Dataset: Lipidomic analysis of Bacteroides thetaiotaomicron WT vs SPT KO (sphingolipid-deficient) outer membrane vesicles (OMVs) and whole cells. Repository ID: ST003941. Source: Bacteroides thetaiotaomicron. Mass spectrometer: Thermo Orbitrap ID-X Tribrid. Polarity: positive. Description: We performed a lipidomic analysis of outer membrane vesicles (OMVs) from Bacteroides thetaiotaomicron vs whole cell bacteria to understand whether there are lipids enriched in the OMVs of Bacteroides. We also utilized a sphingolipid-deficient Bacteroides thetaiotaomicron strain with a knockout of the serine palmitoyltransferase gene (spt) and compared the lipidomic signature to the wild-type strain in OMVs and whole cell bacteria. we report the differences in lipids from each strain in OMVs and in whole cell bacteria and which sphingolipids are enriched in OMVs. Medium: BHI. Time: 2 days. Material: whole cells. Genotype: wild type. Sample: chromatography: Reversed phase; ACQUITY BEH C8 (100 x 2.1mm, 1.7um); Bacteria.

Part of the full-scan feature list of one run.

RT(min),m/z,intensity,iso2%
4.33,541.277,9.1e4,-
4.33,464.209,7.8e4,-
4.33,470.226,6.9e4,-
4.33,510.214,6.1e4,-
4.33,297.082,5.5e4,-
4.34,804.490,3.3e5,14
4.34,760.463,2.9e5,12
4.35,716.437,2.5e5,12
4.35,390.285,2.2e5,-
4.35,672.411,2.0e5,10
4.35,395.241,1.1e5,-
4.35,848.631,9.4e4,-
4.35,302.269,5.5e4,-
4.35,628.385,1.6e5,-
4.35,339.158,8.1e4,-
4.35,450.873,7.9e4,-
4.35,401.128,6.3e4,-
4.35,365.167,5.2e4,-
4.36,584.358,1.1e5,-
4.36,281.211,7.2e4,-
4.36,540.332,6.5e4,-
4.37,822.394,7.2e4,-
4.37,527.305,1.5e5,-
4.37,259.165,5.9e4,-
4.39,306.277,8.4e4,-
4.39,267.229,6.5e4,-
4.39,392.314,5.4e4,-
4.39,472.327,2.1e5,-
4.39,322.272,1.5e5,-
4.39,428.301,1.1e5,-
4.39,614.199,9.1e4,-
4.39,628.215,6.0e4,-
4.40,299.222,2.4e5,-
4.40,516.353,2.4e5,-
4.40,478.224,2.2e5,-
4.40,484.241,1.7e5,-
4.40,524.230,1.5e5,-
4.40,321.204,1.2e5,15
4.40,520.312,1.0e5,-
4.40,538.245,9.8e4,-
4.40,560.227,8.9e4,-
4.40,525.267,8.4e4,-
4.40,300.290,7.0e4,-
4.40,690.185,6.5e4,-
4.41,560.379,2.4e5,-
4.41,293.209,2.4e5,-
4.41,604.406,2.1e5,-
4.41,546.212,2.1e5,-
4.41,608.182,1.1e5,-
4.41,622.198,7.7e4,-
4.41,281.295,6.9e4,-
4.41,267.196,6.4e4,-
4.41,736.484,5.7e4,-
4.41,759.393,5.4e4,-
4.41,648.432,1.7e5,-
4.41,692.458,1.2e5,-
4.41,330.264,1.1e5,-
4.41,297.082,9.8e4,-
4.41,371.101,6.2e4,-
4.41,326.378,5.4e4,-
4.41,389.112,5.3e4,-
4.42,285.242,1.6e5,-
4.42,297.046,7.6e4,-
4.42,307.224,7.1e4,-
4.42,305.295,6.1e4,-
4.42,223.064,5.6e4,-
4.43,336.287,1.8e5,-
4.43,314.305,8.0e4,-
4.44,294.240,3.0e5,-
4.44,272.258,2.7e5,-
4.45,402.358,2.2e5,-
4.45,349.295,1.5e5,-
4.45,305.269,1.3e5,-
4.46,366.322,9.4e4,-
4.46,498.400,9.0e4,-
4.46,542.427,6.4e4,-
4.46,393.321,6.3e4,-
4.47,433.133,3.4e5,-
4.47,349.181,3.2e5,-
4.47,429.198,2.9e5,-
4.47,397.172,2.5e5,-
4.47,577.107,1.8e5,-
4.47,515.136,1.7e5,-
4.47,465.159,1.6e5,-
4.47,713.319,1.5e5,-
4.47,563.091,1.3e5,-
4.47,454.374,1.3e5,-
4.47,457.193,1.2e5,-
4.47,410.348,1.1e5,-
4.47,410.324,1.0e5,-
4.47,439.150,9.6e4,-
4.47,708.364,9.5e4,-
4.47,541.146,8.5e4,-
4.47,681.065,8.1e4,-
4.47,583.124,7.5e4,-
4.47,781.307,7.5e4,-
4.47,613.078,7.5e4,-
4.47,591.123,7.1e4,-
4.47,425.167,7.0e4,-
4.47,330.300,6.1e4,-
4.47,451.144,5.7e4,-
4.47,447.209,5.3e4,-
4.47,843.277,5.1e4,-
4.47,501.121,2.3e5,-
4.47,400.379,2.0e5,-
4.47,447.149,1.8e5,-
4.47,415.183,1.5e5,-
4.47,266.248,1.5e5,-
4.47,605.080,1.2e5,-
4.47,527.130,1.1e5,-
4.47,697.355,9.8e4,-
4.47,424.183,9.4e4,-
4.47,619.095,8.3e4,-
4.47,441.216,7.8e4,-
4.47,569.108,7.4e4,-
4.47,456.209,6.6e4,-
4.47,599.062,6.5e4,-
4.47,738.443,5.5e4,-
4.47,719.336,5.5e4,-
4.47,865.915,5.2e4,-
4.48,462.237,8.7e4,-
4.48,378.335,5.6e4,-
4.49,502.349,8.3e4,-
4.49,244.264,6.0e4,-
4.49,524.361,5.6e4,-
4.49,228.232,2.3e5,-
4.49,480.335,1.1e5,-
4.49,942.636,8.2e4,-
4.50,898.610,1.8e5,18
4.50,458.323,1.4e5,-
4.50,394.329,5.4e4,-
4.51,854.584,3.1e5,14
4.51,313.274,1.5e5,-
4.51,436.309,1.1e5,-
4.51,414.297,5.9e4,-
4.51,639.460,5.5e4,-
4.51,431.312,9.8e4,-
4.51,347.198,5.9e4,-
4.52,394.316,2.5e5,-
4.52,594.546,2.0e5,-
4.53,411.322,2.1e5,-
4.53,638.572,1.2e5,-
4.53,906.672,7.2e4,-
4.53,455.348,1.3e5,-
4.53,291.232,1.2e5,-
4.53,253.128,8.5e4,-
4.53,247.206,7.0e4,-
4.53,421.316,5.9e4,-
4.54,315.180,2.4e5,-
4.54,463.303,1.9e5,-
4.54,352.282,1.2e5,-
4.54,330.300,7.8e4,-
4.54,790.553,6.3e4,-
4.54,529.374,5.7e4,-
4.54,426.306,5.5e4,-
4.54,499.374,5.2e4,-
4.54,702.500,3.1e5,7
4.54,746.526,1.3e5,-
4.54,377.236,1.2e5,-
4.54,507.329,9.8e4,-
4.55,365.194,9.7e4,-
4.55,399.218,6.4e4,-
4.56,316.285,1.6e5,-
4.56,278.233,7.2e4,-
4.56,263.198,5.9e4,-
4.56,459.266,5.5e4,-
4.57,300.326,1.1e5,-
4.57,298.310,1.0e5,-
4.57,360.363,6.3e4,-
4.58,251.047,2.5e5,-
4.58,422.267,9.9e4,-
4.58,546.212,9.7e4,-
4.58,478.224,6.7e4,-
4.59,462.259,2.0e5,-
4.59,555.293,1.1e5,-
4.59,484.241,8.1e4,-
4.59,524.230,7.8e4,-
4.60,311.294,2.0e5,-
4.60,399.272,1.5e5,-
4.60,336.287,1.1e5,-
4.61,398.363,2.3e5,-
4.61,358.332,2.0e5,-
4.61,295.227,5.5e4,-
4.63,344.280,7.7e4,-
4.64,300.326,1.1e5,-
4.64,352.282,6.9e4,-
4.64,434.294,2.4e5,-
4.64,381.217,5.4e4,-
4.66,325.235,3.5e5,-
4.66,776.573,1.1e5,-
4.66,328.321,8.4e4,-
4.66,820.600,5.3e4,-
4.66,732.547,2.0e5,12
4.66,372.347,8.5e4,-
4.67,688.521,3.1e5,6
4.67,509.331,1.1e5,-
4.67,271.206,6.6e4,-
4.68,384.260,1.2e5,-
4.68,389.215,3.5e5,-
4.68,254.248,6.4e4,-
4.69,381.341,9.1e4,-
4.69,239.149,7.7e4,-
4.70,253.214,1.3e5,-
4.71,340.285,8.1e4,-
4.71,491.374,7.3e4,-
4.71,692.495,6.1e4,-
4.72,345.240,8.9e4,-
4.73,275.258,1.5e5,-
4.73,560.416,9.4e4,-
4.73,604.442,7.8e4,-
4.73,648.468,7.7e4,-
4.73,591.122,6.6e4,-
4.73,297.240,6.0e4,-
4.74,407.337,3.2e5,-
4.74,472.363,3.0e5,6
4.74,411.311,1.9e5,-
4.74,385.179,1.8e5,-
4.74,516.390,1.5e5,-
4.74,363.197,1.3e5,-
4.74,447.149,1.2e5,-
4.74,329.245,1.2e5,-
4.74,336.311,1.2e5,-
4.74,443.214,1.0e5,-
4.74,515.136,8.5e4,-
4.74,411.188,8.3e4,-
4.74,461.165,7.9e4,-
4.74,358.241,7.1e4,-
4.74,451.363,6.6e4,-
4.74,529.152,6.5e4,-
4.74,479.175,5.6e4,-
4.74,544.384,5.2e4,-
4.74,473.324,5.7e4,-
4.74,619.095,5.2e4,-
4.76,500.358,1.2e5,-
4.76,327.253,7.9e4,-
4.76,456.332,2.8e5,-
4.76,305.247,1.3e5,-
4.76,327.229,7.3e4,-
4.77,404.301,7.7e4,-
4.77,325.271,6.1e4,-
4.77,409.256,5.9e4,-
4.78,339.251,3.7e5,-
4.78,242.248,8.0e4,-
4.78,308.256,5.3e4,-
4.78,412.306,3.1e5,-
4.78,399.358,2.5e5,-
4.78,421.340,1.4e5,-
4.78,296.295,5.8e4,-
4.80,548.379,8.0e4,-
4.80,391.306,1.2e5,-
4.80,369.261,1.0e5,-
4.81,253.128,3.1e5,-
4.81,367.246,2.1e5,-
4.81,209.102,9.3e4,-
4.81,433.314,7.9e4,-
4.81,413.287,7.4e4,-
4.82,435.332,2.1e5,-
4.82,457.314,9.5e4,-
4.82,455.327,6.4e4,-
4.82,411.301,6.0e4,-
4.82,312.362,5.7e4,-
4.82,287.237,5.5e4,-
4.82,760.542,2.1e5,-
4.82,804.568,8.7e4,-
4.84,374.303,1.2e5,-
4.85,367.179,7.1e4,-
4.85,305.247,5.1e4,-
4.86,443.313,1.1e5,-
4.86,402.216,6.2e4,-
4.86,277.214,5.6e4,-
4.86,407.171,1.9e5,-
4.87,436.282,8.7e4,-
4.88,476.275,1.8e5,-
4.88,560.227,6.7e4,-
4.88,498.257,6.3e4,-
4.88,492.240,6.3e4,-
4.88,538.245,5.5e4,-
4.88,313.274,5.4e4,-
4.88,300.290,5.3e4,-
4.89,451.225,2.1e5,-
4.89,285.221,1.4e5,-
4.90,352.319,3.0e5,-
4.90,494.369,1.8e5,-
4.90,382.293,1.1e5,-
4.90,263.237,8.0e4,-
4.91,506.405,9.1e4,-
4.92,314.342,3.2e5,-
4.92,520.395,9.8e4,-
4.92,661.411,6.3e4,-
4.92,878.642,5.7e4,-
4.93,834.615,1.0e5,-
4.93,639.398,7.5e4,-
4.94,426.325,6.0e4,-
4.94,448.338,5.6e4,-
4.94,790.589,1.6e5,13
4.94,617.385,1.0e5,-
4.94,403.306,1.0e5,-
4.95,746.563,2.8e5,11
4.95,595.372,1.1e5,-
4.96,573.359,1.1e5,-
4.96,551.346,1.3e5,-
4.96,392.314,1.2e5,-
4.96,1084.657,6.9e4,-
4.97,529.332,1.4e5,-
4.97,1040.631,8.7e4,-
4.97,456.864,7.5e4,-
4.97,400.379,7.1e4,-
4.98,380.277,1.7e5,-
4.98,996.605,1.1e5,22
4.98,376.319,1.1e5,-
4.98,336.326,7.5e4,-
4.98,421.353,3.7e5,-
4.98,239.149,2.1e5,-
4.98,952.578,1.5e5,20
4.98,507.319,7.9e4,-
4.98,443.334,7.5e4,-
4.98,465.379,6.6e4,-
4.99,417.154,5.2e4,-
5.00,403.231,1.8e5,-
5.00,908.552,1.7e5,20
5.00,403.138,7.6e4,-
5.00,335.151,7.5e4,-
5.00,479.124,6.2e4,-
5.00,411.137,5.9e4,-
5.00,349.166,5.9e4,-
5.00,433.331,5.6e4,-
5.00,267.163,5.6e4,-
5.00,397.121,5.2e4,-
5.00,864.526,1.5e5,22
5.00,430.389,1.2e5,-
5.01,820.500,1.4e5,-
5.02,776.473,1.2e5,17
5.02,532.338,6.6e4,-
5.02,732.447,8.7e4,15
5.04,374.363,9.4e4,-
5.04,688.421,6.0e4,-
5.04,289.274,5.9e4,-
5.04,333.300,1.1e5,-
5.04,371.101,8.8e4,19
5.05,355.070,8.1e4,21
5.06,311.256,1.0e5,-
5.06,421.187,9.3e4,-
5.08,278.245,2.7e5,-
5.08,250.178,6.8e4,-
5.08,562.395,6.0e4,-
5.09,670.412,7.7e4,-
5.10,378.322,9.3e4,-
5.10,354.337,5.2e4,-
5.10,383.277,1.5e5,-
5.10,405.321,8.1e4,-
5.10,427.303,5.3e4,-
5.11,730.532,2.7e5,13
5.11,253.128,2.3e5,-
5.11,449.348,1.8e5,-
5.11,380.277,1.7e5,-
5.11,774.558,1.1e5,-
5.11,471.329,1.1e5,-
5.11,334.272,6.8e4,-
5.11,222.147,5.7e4,-
5.12,549.416,1.4e5,-
5.12,585.427,5.4e4,-
5.14,270.279,5.9e4,-
5.14,450.873,1.0e5,-
5.14,436.851,6.1e4,-
5.16,600.325,1.8e5,-
5.16,594.308,1.4e5,-
5.16,616.290,6.7e4,-
5.16,608.324,5.6e4,-
5.16,295.261,1.2e5,-
5.19,508.385,1.0e5,-
5.22,417.154,9.9e4,-
5.22,313.205,8.5e4,-
5.22,363.182,7.7e4,-
5.22,341.200,5.5e4,-
5.22,597.099,5.3e4,-
5.22,507.156,5.3e4,-
5.23,349.166,1.4e5,-
5.23,281.179,9.5e4,-
5.23,425.153,8.3e4,-
5.23,431.169,7.9e4,-
5.23,344.316,7.0e4,-
5.23,479.124,6.5e4,-
5.23,804.605,5.9e4,-
5.23,535.128,5.7e4,-
5.23,521.112,5.5e4,-
5.24,493.140,1.0e5,-
5.24,760.578,9.8e4,-
5.24,411.137,7.5e4,-
5.24,675.262,1.9e5,-
5.25,716.552,1.9e5,9
5.25,313.274,1.3e5,-
5.25,336.326,7.9e4,-
5.25,331.284,6.4e4,-
5.26,672.526,2.6e5,9
5.26,376.319,1.9e5,-
5.26,354.337,1.0e5,-
5.27,457.329,3.3e5,-
5.27,417.336,8.7e4,-
5.28,265.253,5.2e4,-
5.29,239.149,8.4e4,-
